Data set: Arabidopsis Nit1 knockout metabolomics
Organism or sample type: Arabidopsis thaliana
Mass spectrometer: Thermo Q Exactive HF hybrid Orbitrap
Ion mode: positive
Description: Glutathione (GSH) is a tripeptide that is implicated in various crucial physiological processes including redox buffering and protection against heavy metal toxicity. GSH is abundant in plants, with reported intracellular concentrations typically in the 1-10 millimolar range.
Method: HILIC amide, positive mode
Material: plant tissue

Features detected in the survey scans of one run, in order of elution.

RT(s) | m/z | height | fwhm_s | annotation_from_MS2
493 | 134.081 | 1.1e8 | 3 |
495 | 76.039 | 1.3e7 | 1 |
495 | 124.039 | 1.1e8 | 3 |
496 | 256.082 | 5.2e8 | 4 |
496 | 115.087 | 1.2e7 | 1 | C5H11N2O+
496 | 76.039 | 1.6e8 | 2 |
496 | 142.098 | 4.8e7 | 3 | Histidinol, C6H11N3O [M+H]+
497 | 175.108 | 6.3e8 | 3 |
497 | 157.097 | 2.8e7 | 3 | C7H13N2O2+
497 | 115.087 | 2.3e7 | 1 | C5H11N2O+
497 | 158.081 | 1.8e7 | 3 |
497 | 224.113 | 1.1e7 | 6 | C8H18NO6+
498 | 305.135 | 6.7e7 | 3 | C12H21N2O7+
498 | 247.129 | 1.5e7 | 2 |
498 | 127.039 | 9.3e6 | 1 |
499 | 418.156 | 6.1e7 | 3 | C14H28NO13+
499 | 127.039 | 2.5e7 | 3 |
499 | 145.050 | 2.2e7 | 3 |
499 | 85.028 | 1.9e7 | 3 |
499 | 180.087 | 1.4e7 | 4 |
499 | 289.092 | 8.4e6 | 4 | C12H17O8+
500 | 360.150 | 2.2e8 | 4 |
500 | 325.113 | 2.7e7 | 4 |
500 | 97.029 | 1.9e7 | 2 | C5H5O2+
500 | 343.124 | 9.9e6 | 4 |
500 | 163.060 | 9.4e6 | 4 |
501 | 226.071 | 2.5e7 | 3 | C10H12NO5+
501 | 568.188 | 1.8e7 | 3 | C22H34NO16+
501 | 292.133 | 9.2e6 | 3 | C11H22N3O4S+
501 | 194.085 | 1.5e8 | 3 |
503 | 365.106 | 1.6e7 | 7 |
503 | 230.079 | 1.1e7 | 2 |
503 | 256.129 | 9.3e7 | 3 | C11H18N3O4+
503 | 332.155 | 8.8e6 | 4 | C11H26NO10+
504 | 244.129 | 1.0e7 | 4 | C10H18N3O4+
504 | 215.093 | 1.3e7 | 29 |
505 | 191.103 | 2.3e8 | 3 |
505 | 166.053 | 2.0e7 | 3 | Methionine sulfoxide, C5H11NO3S [M+H]+
505 | 249.108 | 1.3e7 | 4 | C9H17N2O6+
506 | 145.145 | 4.2e8 | 1 | C6H17N4+
